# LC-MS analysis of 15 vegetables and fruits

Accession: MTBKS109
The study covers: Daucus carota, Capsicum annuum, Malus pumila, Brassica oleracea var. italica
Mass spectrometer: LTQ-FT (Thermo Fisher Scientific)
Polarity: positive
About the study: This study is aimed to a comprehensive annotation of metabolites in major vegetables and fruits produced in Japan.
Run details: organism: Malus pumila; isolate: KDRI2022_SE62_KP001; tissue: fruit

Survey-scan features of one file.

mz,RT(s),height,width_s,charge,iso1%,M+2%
184.089,814,4.7e4,27,-,-,-
309.118,814,4.0e4,44,-,-,-
843.097,816,1.6e5,65,-,-,-
883.255,816,1.4e5,22,-,-,-
193.071,816,1.1e5,18,-,-,-
724.196,816,8.8e4,25,-,-,-
167.091,820,2.7e5,18,-,-,-
783.216,820,9.3e4,30,-,-,-
329.143,820,7.1e4,18,-,-,-
959.687,824,7.2e4,59,-,-,-
506.153,828,8.8e4,15,-,-,-
576.099,831,7.2e4,15,-,-,-
315.128,835,5.1e5,15,-,-,-
353.084,835,2.2e5,15,-,-,-
332.154,835,1.8e5,15,-,-,-
747.090,835,1.2e5,119,-,-,-
543.131,839,7.2e5,15,1,22,-
522.202,839,7.0e5,15,-,-,-
656.224,839,8.2e4,23,-,-,-
1120.627,839,7.3e4,31,-,-,-
279.071,843,1.4e6,16,1,13,-
314.108,843,4.2e5,16,-,-,-
335.037,843,2.7e5,27,-,-,-
677.152,843,9.0e4,23,-,-,-
308.090,847,4.0e6,11,-,-,-
441.123,847,3.5e5,15,-,-,-
249.071,847,3.0e5,23,-,-,-
614.310,847,1.8e5,27,-,-,-
748.642,847,1.4e5,59,-,-,-
671.966,847,1.3e5,30,-,-,-
964.827,847,1.3e5,41,-,-,-
476.161,847,1.2e5,23,-,-,-
613.691,847,9.9e4,45,-,-,-
256.129,851,2.8e5,11,-,-,-
368.003,862,5.7e4,49,-,-,-
380.111,866,4.7e4,24,-,-,-
381.079,869,5.2e5,100,1,16,-
473.070,872,4.3e4,81,-,-,-
751.774,872,4.2e4,66,-,-,-
195.087,884,4.5e4,77,-,-,-
959.675,884,3.7e4,45,-,-,-
365.105,889,7.8e4,169,-,-,-
671.964,892,7.3e4,286,-,-,-
610.566,892,6.4e4,53,-,-,-
383.077,896,3.7e4,80,-,-,-
219.026,900,9.2e4,73,-,-,-
543.136,900,4.3e4,58,-,-,-
360.149,904,7.2e5,97,-,-,-
723.192,904,8.3e4,74,-,-,-
369.010,904,5.7e4,46,-,-,-
385.092,904,5.2e4,50,-,-,-
846.073,904,4.2e4,58,-,-,-
614.331,906,8.9e4,42,-,-,-
379.088,906,4.0e4,55,-,-,-
702.264,909,1.1e5,81,-,-,-
198.097,909,7.4e4,229,-,-,-
549.073,909,4.4e4,60,-,-,-
361.153,912,1.0e5,92,-,-,-
967.417,919,5.6e4,150,-,-,-
959.689,919,3.6e4,23,-,-,-
589.067,924,6.8e4,34,-,-,-
588.059,924,4.9e4,53,-,-,-
839.175,924,3.7e4,26,-,-,-
230.990,928,7.4e4,42,-,-,-
607.082,928,5.8e4,38,-,-,-
427.014,932,4.0e4,46,-,-,-
426.008,941,4.7e4,47,-,-,-
964.825,1008,6.1e4,80,-,-,-
674.483,1008,4.8e4,352,-,-,-
959.682,1008,4.1e4,166,-,-,-
368.003,1008,3.8e4,100,-,-,-
307.102,1015,7.2e4,66,-,-,-
750.204,1019,8.4e4,253,-,-,-
748.642,1019,6.9e4,140,-,-,-
612.646,1027,7.2e4,359,-,-,-
843.097,1027,6.9e4,162,-,-,-
610.567,1027,5.9e4,299,-,-,-
967.413,1027,4.2e4,75,-,-,-
747.090,1034,8.3e4,250,-,-,-
962.245,1034,6.0e4,160,-,-,-
615.791,1038,4.2e4,148,-,-,-
613.692,1052,4.5e4,209,-,-,-
414.045,1056,4.9e4,209,-,-,-
748.643,1155,4.5e4,43,-,-,-
843.097,1162,4.5e4,53,-,-,-
964.827,1190,4.2e4,149,-,-,-
527.156,1193,9.3e4,29,1,20,-
522.201,1197,1.9e5,22,-,-,-
543.131,1197,1.2e5,26,-,-,-
677.021,1197,8.0e4,25,-,-,-
962.248,1205,3.8e4,24,-,-,-
226.128,1208,3.6e4,114,-,-,-
843.097,1221,5.0e4,124,-,-,-
748.644,1221,4.2e4,95,-,-,-
675.751,1226,8.9e4,263,-,-,-
324.207,1226,5.1e4,3534,-,-,-
614.740,1230,6.3e4,142,-,-,-
210.060,1234,8.7e4,13,-,-,-
193.034,1234,7.0e4,13,-,-,-
426.008,1234,3.9e4,20,-,-,-
256.129,1239,8.3e4,12,-,-,-
381.078,1261,4.6e4,136,-,-,-
474.216,1290,5.4e4,55,-,-,-
312.164,1304,3.9e4,60,-,-,-
750.205,1311,4.9e4,55,-,-,-
614.318,1366,4.0e4,49,-,-,-
614.740,1370,4.7e4,40,-,-,-
739.247,1428,1.1e5,11,-,-,-
612.645,1433,4.4e4,132,-,-,-
474.217,1437,8.9e4,20,-,-,-
673.221,1437,6.6e4,249,-,-,-
614.740,1437,5.4e4,32,-,-,-
750.205,1437,5.0e4,136,-,-,-
843.099,1437,4.1e4,64,-,-,-
312.165,1441,7.2e4,26,-,-,-
671.965,1441,3.9e4,155,-,-,-
516.228,1445,3.8e4,22,-,-,-
402.159,1451,3.7e4,13,-,-,-
268.104,1494,6.3e5,18,-,-,-
614.740,1494,4.1e4,268,-,-,-
414.045,1516,4.3e4,292,-,-,-
538.127,1545,1.2e5,32,1,22,-
540.142,1579,6.2e5,35,1,21,10
306.100,1584,5.2e4,17,1,21,-
538.126,1592,4.0e5,18,1,21,-
540.142,1620,1.4e6,22,1,24,11
350.089,1634,5.6e4,31,-,-,-
610.147,1675,8.9e4,20,-,-,-
612.163,1695,3.5e5,21,1,21,13
355.102,1700,4.2e4,31,-,-,-
770.177,1773,1.4e6,36,1,33,23
614.351,1773,3.7e4,22,-,-,-
772.192,1811,1.8e6,39,1,35,21
842.200,1811,5.4e4,34,-,-,-
675.750,1811,4.6e4,409,-,-,-
220.118,1820,7.6e4,29,-,-,-
595.145,1835,6.0e4,33,1,61,-
844.213,1859,5.1e4,44,1,34,-
332.133,1888,4.2e4,33,-,-,-
1002.227,1897,9.2e4,76,-,-,-
554.158,1916,1.7e5,32,1,23,11
413.201,1916,4.2e4,22,-,-,-
1003.231,1925,4.1e4,72,-,-,-
741.203,1930,4.0e4,43,1,33,-
1004.241,1945,8.1e4,40,1,40,22
784.193,1960,8.3e4,30,1,38,20
626.179,1960,3.9e4,36,-,-,-
427.217,1965,1.2e5,20,-,-,-
298.096,1970,2.0e5,21,-,-,-
660.169,1975,2.0e5,26,1,27,11
624.268,1991,8.0e4,22,1,32,-
345.130,2027,1.3e5,28,1,13,-
786.209,2042,2.3e5,31,1,31,21
205.097,2042,8.7e4,21,-,-,-
648.206,2042,4.7e4,58,-,-,-
596.152,2063,5.7e4,20,-,-,-
283.174,2063,3.8e4,18,-,-,-
579.149,2068,2.5e6,40,-,-,-
1157.296,2068,3.7e4,35,-,-,-
254.102,2072,7.2e4,27,-,-,-
580.152,2089,8.6e5,40,1,23,4
346.149,2094,5.9e4,29,-,-,-
867.210,2098,6.5e4,47,-,-,-
339.128,2109,9.1e4,30,1,17,-
356.155,2109,8.6e4,30,1,14,-
321.118,2109,6.4e4,35,-,-,-
361.110,2109,4.1e4,25,-,-,-
1155.275,2131,2.2e5,25,-,-,-
824.347,2137,4.0e4,15,-,-,-
359.133,2148,9.7e4,21,-,-,-
381.115,2148,8.1e4,21,-,-,-
427.156,2148,5.9e4,21,-,-,-
404.191,2148,3.8e4,21,-,-,-
532.260,2158,9.3e4,15,1,25,-
515.233,2158,8.9e4,15,-,-,-
537.214,2158,5.1e4,18,-,-,-
430.227,2163,7.0e4,17,-,-,-
675.750,2166,3.9e4,84,-,-,-
327.201,2170,1.1e5,16,1,17,-
344.227,2170,9.2e4,16,-,-,-
372.258,2170,5.9e4,16,-,-,-
549.254,2174,2.0e5,20,1,30,-
867.210,2183,7.3e5,48,1,48,16
344.133,2191,4.4e4,20,-,-,-
464.212,2198,6.1e4,18,-,-,-
866.205,2214,3.8e4,28,-,-,-
1155.276,2226,5.3e5,55,1,69,-
614.346,2226,7.3e4,56,-,-,-
674.483,2230,4.8e4,71,-,-,-
163.039,2230,4.7e4,35,-,-,-
402.575,2230,4.1e4,25,-,-,-
726.224,2235,2.6e5,30,1,34,-
731.178,2235,1.3e5,35,1,33,-
728.169,2235,8.5e4,25,-,-,-
913.208,2235,8.4e4,30,2,76,-
1087.253,2235,7.1e4,25,-,-,-
750.206,2235,6.5e4,83,-,-,-
1116.193,2235,5.3e4,25,-,-,-
551.122,2235,4.5e4,25,2,63,-
355.102,2239,1.1e7,35,1,18,3
